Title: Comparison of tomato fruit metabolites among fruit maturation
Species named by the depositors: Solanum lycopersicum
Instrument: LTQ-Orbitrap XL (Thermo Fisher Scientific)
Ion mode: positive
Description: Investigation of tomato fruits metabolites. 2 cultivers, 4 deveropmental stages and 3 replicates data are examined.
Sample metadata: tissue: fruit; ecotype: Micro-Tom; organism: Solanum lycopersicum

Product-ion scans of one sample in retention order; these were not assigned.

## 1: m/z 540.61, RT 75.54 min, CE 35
326.97 [0.108]
491.25 [0.013]
509.49 [0.023]
522.86 [0.085]
525.34 [0.020]
534.72 [1.000]
536.26 [0.019]

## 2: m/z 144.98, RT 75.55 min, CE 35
103.04 [0.001]
126.90 [0.001]
135.17 [0.001]
144.63 [1.000]

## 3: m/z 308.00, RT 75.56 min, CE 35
265.73 [0.032]
307.74 [1.000]

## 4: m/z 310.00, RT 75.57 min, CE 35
267.66 [0.031]
281.73 [0.006]
309.69 [1.000]

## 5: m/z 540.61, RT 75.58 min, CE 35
326.97 [0.128]
491.13 [0.019]
497.52 [0.011]
509.47 [0.018]
522.29 [0.021]
522.98 [0.095]
525.46 [0.017]
534.72 [1.000]
536.02 [0.030]
537.11 [0.017]

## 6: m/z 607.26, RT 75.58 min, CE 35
395.04 [0.007]
607.07 [1.000]

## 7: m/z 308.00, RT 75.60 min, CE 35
265.69 [0.027]
279.72 [0.008]
307.71 [1.000]

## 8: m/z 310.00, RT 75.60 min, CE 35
267.71 [0.029]
281.73 [0.008]
309.73 [1.000]

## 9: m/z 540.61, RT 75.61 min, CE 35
326.90 [0.128]
490.89 [0.011]
509.32 [0.010]
522.79 [0.117]
525.40 [0.015]
534.75 [1.000]
536.20 [0.014]
537.00 [0.015]

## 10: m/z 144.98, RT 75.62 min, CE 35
126.85 [0.001]
144.62 [1.000]

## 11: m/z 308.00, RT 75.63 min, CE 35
265.64 [0.029]
307.73 [1.000]

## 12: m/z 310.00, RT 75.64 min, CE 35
267.76 [0.034]
281.81 [0.006]
309.70 [1.000]

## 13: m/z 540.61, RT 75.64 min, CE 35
327.01 [0.126]
491.09 [0.016]
497.49 [0.013]
509.55 [0.013]
522.83 [0.098]
525.37 [0.012]
534.75 [1.000]
535.86 [0.033]
536.76 [0.021]
537.75 [0.011]
540.91 [0.011]

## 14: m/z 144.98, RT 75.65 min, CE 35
144.65 [1.000]

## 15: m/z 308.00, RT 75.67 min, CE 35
265.66 [0.026]
307.74 [1.000]

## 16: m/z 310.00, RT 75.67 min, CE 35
267.64 [0.033]
281.83 [0.005]
309.75 [1.000]

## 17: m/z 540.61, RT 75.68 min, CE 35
326.91 [0.114]
491.10 [0.023]
509.34 [0.016]
522.87 [0.093]
525.41 [0.024]
533.01 [0.011]
534.73 [1.000]
536.29 [0.013]
537.08 [0.014]
540.88 [0.015]

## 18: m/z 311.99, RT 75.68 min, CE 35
269.74 [0.027]
283.80 [0.006]
311.68 [1.000]

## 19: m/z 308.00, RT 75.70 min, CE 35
265.66 [0.029]
279.80 [0.006]
307.69 [1.000]

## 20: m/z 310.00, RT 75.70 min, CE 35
267.70 [0.029]
309.75 [1.000]

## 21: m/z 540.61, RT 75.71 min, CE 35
326.95 [0.128]
491.06 [0.013]
509.54 [0.012]
522.86 [0.093]
525.45 [0.018]
534.75 [1.000]
536.34 [0.025]

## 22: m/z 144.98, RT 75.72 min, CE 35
144.63 [1.000]

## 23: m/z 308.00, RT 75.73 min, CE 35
265.67 [0.028]
279.78 [0.006]
307.74 [1.000]

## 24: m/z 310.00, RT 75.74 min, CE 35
267.66 [0.032]
309.71 [1.000]

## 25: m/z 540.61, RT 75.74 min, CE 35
326.94 [0.120]
491.11 [0.015]
497.67 [0.011]
522.89 [0.100]
534.80 [1.000]
536.46 [0.011]
537.22 [0.012]

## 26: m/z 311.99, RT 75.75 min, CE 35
269.63 [0.030]
311.70 [1.000]

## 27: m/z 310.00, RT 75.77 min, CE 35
267.66 [0.032]
281.77 [0.006]
309.68 [1.000]

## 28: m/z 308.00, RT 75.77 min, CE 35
265.65 [0.033]
307.72 [1.000]

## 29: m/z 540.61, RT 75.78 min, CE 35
326.95 [0.112]
491.05 [0.016]
509.40 [0.015]
522.83 [0.091]
533.03 [0.011]
534.77 [1.000]
536.27 [0.016]
541.00 [0.013]

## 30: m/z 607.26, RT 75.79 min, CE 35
394.94 [0.006]
395.91 [0.006]
607.03 [1.000]

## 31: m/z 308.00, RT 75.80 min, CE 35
244.93 [0.001]
265.73 [0.026]
266.73 [0.001]
272.88 [0.001]
278.32 [0.001]
279.84 [0.004]
280.92 [0.001]
289.85 [0.001]
290.96 [0.001]
307.66 [1.000]

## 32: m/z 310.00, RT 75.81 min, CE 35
267.70 [0.033]
281.89 [0.005]
309.74 [1.000]

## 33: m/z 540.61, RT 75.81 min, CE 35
326.93 [0.127]
491.12 [0.022]
509.47 [0.012]
522.81 [0.112]
525.35 [0.022]
534.73 [1.000]
536.48 [0.021]

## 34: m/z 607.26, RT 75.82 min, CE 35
607.04 [1.000]

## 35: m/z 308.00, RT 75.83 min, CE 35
265.75 [0.027]
307.73 [1.000]

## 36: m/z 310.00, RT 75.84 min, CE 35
267.70 [0.028]
309.73 [1.000]

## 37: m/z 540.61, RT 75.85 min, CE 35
326.91 [0.124]
509.46 [0.019]
522.82 [0.107]
525.45 [0.010]
534.72 [1.000]
535.79 [0.032]
536.66 [0.014]
537.60 [0.014]
540.73 [0.015]

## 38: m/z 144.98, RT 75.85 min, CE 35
139.16 [0.001]
144.61 [1.000]

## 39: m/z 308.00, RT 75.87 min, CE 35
265.73 [0.029]
307.69 [1.000]

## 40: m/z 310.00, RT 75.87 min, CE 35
267.75 [0.030]
309.68 [1.000]

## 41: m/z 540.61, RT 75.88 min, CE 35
326.90 [0.127]
491.01 [0.014]
497.62 [0.013]
522.89 [0.100]
525.24 [0.011]
534.76 [1.000]
536.13 [0.030]

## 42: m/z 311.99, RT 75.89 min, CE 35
269.70 [0.027]
283.88 [0.006]
293.85 [0.006]
311.71 [1.000]

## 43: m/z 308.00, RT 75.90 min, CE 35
265.65 [0.028]
279.83 [0.006]
307.69 [1.000]

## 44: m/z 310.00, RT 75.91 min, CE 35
267.67 [0.030]
281.79 [0.006]
309.71 [1.000]

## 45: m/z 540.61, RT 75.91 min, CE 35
326.88 [0.120]
491.06 [0.022]
497.63 [0.012]
509.30 [0.019]
522.80 [0.116]
525.35 [0.027]
534.76 [1.000]
535.65 [0.058]
536.65 [0.013]

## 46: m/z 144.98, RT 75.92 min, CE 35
115.87 [0.001]
116.87 [0.001]
126.88 [0.001]
144.66 [1.000]

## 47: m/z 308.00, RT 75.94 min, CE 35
265.76 [0.029]
307.70 [1.000]

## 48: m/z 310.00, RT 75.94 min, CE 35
267.68 [0.031]
309.71 [1.000]

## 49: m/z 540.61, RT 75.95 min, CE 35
327.00 [0.137]
497.43 [0.011]
509.56 [0.014]
522.84 [0.110]
525.40 [0.019]
532.98 [0.011]
534.70 [1.000]
536.11 [0.020]
537.18 [0.012]

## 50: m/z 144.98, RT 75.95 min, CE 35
144.64 [1.000]

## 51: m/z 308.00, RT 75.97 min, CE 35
265.67 [0.027]
307.72 [1.000]

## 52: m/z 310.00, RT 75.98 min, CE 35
267.64 [0.033]
281.74 [0.007]
309.74 [1.000]

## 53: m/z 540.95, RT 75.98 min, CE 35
326.88 [0.098]
327.96 [0.012]
491.29 [0.014]
509.59 [0.011]
522.85 [0.075]
523.88 [0.021]
534.82 [1.000]
536.94 [0.012]

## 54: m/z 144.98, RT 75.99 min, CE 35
98.96 [0.001]
144.61 [1.000]

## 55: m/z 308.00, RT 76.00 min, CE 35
265.68 [0.027]
279.78 [0.007]
307.68 [1.000]

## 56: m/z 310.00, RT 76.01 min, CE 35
267.68 [0.027]
281.80 [0.006]
309.68 [1.000]

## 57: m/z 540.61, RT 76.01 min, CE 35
326.91 [0.134]
490.98 [0.013]
509.76 [0.011]
522.86 [0.105]
525.45 [0.012]
533.21 [0.012]
534.73 [1.000]
535.87 [0.025]
536.82 [0.015]

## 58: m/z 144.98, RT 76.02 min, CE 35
126.84 [0.001]
144.63 [1.000]

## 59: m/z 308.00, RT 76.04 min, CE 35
265.76 [0.026]
279.89 [0.005]
307.74 [1.000]

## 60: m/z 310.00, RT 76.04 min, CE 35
267.63 [0.032]
281.76 [0.007]
309.69 [1.000]

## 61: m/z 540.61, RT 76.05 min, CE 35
326.93 [0.105]
491.03 [0.018]
509.42 [0.012]
522.38 [0.029]
523.00 [0.065]
525.26 [0.013]
534.79 [1.000]
536.87 [0.016]
540.96 [0.012]

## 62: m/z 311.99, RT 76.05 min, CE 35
269.69 [0.021]
293.87 [0.008]
311.68 [1.000]

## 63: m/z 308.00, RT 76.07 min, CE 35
265.69 [0.032]
307.71 [1.000]

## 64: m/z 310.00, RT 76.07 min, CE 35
267.66 [0.031]
281.81 [0.006]
309.67 [1.000]

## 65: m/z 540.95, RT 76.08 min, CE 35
326.98 [0.114]
328.06 [0.012]
491.15 [0.013]
497.71 [0.011]
509.48 [0.015]
522.93 [0.083]
523.98 [0.021]
525.47 [0.019]
534.22 [0.036]
534.85 [1.000]
536.54 [0.013]
537.37 [0.010]
540.99 [0.012]

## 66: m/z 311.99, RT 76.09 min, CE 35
269.64 [0.024]
270.76 [0.005]
293.90 [0.007]
311.70 [1.000]

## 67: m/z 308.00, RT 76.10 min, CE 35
265.66 [0.026]
279.76 [0.006]
307.71 [1.000]

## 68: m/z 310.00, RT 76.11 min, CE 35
267.65 [0.029]
281.84 [0.007]
309.72 [1.000]

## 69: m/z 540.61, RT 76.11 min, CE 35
326.95 [0.127]
491.01 [0.021]
509.41 [0.014]
522.85 [0.104]
525.29 [0.019]
534.06 [0.025]
534.77 [1.000]
536.48 [0.024]
537.64 [0.015]
538.47 [0.011]

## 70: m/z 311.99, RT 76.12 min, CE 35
269.66 [0.021]
270.72 [0.006]
294.00 [0.005]
311.72 [1.000]

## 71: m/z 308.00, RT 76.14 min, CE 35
265.65 [0.027]
307.73 [1.000]

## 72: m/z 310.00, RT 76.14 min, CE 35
267.70 [0.034]
281.87 [0.005]
309.75 [1.000]

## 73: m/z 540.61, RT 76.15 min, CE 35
326.95 [0.126]
491.20 [0.017]
509.49 [0.012]
522.35 [0.024]
522.96 [0.089]
525.67 [0.014]
534.73 [1.000]
540.99 [0.012]

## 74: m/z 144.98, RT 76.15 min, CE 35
126.85 [0.001]
143.11 [0.001]
144.62 [1.000]
